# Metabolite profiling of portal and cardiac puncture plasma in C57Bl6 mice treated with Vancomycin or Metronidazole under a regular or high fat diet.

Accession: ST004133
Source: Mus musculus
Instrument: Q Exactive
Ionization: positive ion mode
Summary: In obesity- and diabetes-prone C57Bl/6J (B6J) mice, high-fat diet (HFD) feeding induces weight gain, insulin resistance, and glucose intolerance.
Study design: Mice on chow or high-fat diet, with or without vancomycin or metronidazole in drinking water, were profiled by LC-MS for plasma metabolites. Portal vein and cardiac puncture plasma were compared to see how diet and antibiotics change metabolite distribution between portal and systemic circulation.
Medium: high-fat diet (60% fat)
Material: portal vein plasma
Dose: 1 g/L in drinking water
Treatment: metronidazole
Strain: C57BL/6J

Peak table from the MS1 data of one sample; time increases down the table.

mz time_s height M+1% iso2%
348.235 104 5.3e5 - -
399.271 104 4.8e5 - -
650.369 104 3.6e5 - -
269.209 104 2.7e5 - -
518.329 104 2.2e6 - -
546.360 104 1.6e6 - -
511.285 104 1.5e6 30 -
385.219 104 1.4e6 - -
331.209 104 6.5e5 - -
313.235 104 6.3e5 - -
416.261 104 2.7e5 - -
664.385 104 2.1e5 - -
497.269 104 2.1e6 28 -
465.243 104 1.5e6 26 -
648.624 104 1.4e6 53 25
671.266 104 9.8e5 - -
306.189 104 9.0e5 - -
120.088 104 7.6e5 - -
331.245 104 7.4e5 - -
415.180 104 5.9e5 - -
385.292 104 4.6e5 - -
397.219 104 4.5e5 - -
501.303 104 3.6e5 - -
598.270 104 3.4e5 - -
478.231 104 3.0e5 - -
115.832 104 3.0e5 - -
425.212 104 2.8e5 - -
456.256 104 2.8e5 - -
560.229 104 2.6e5 - -
101.059 104 2.4e5 - -
612.375 104 2.4e5 - -
634.608 104 2.2e5 - -
557.364 104 2.1e5 - -
687.295 104 1.9e5 - -
317.230 105 1.9e6 18 -
630.613 105 5.5e5 36 -
411.234 105 5.1e5 - -
253.178 105 3.5e5 - -
646.608 105 2.9e5 - -
523.285 105 2.5e5 - -
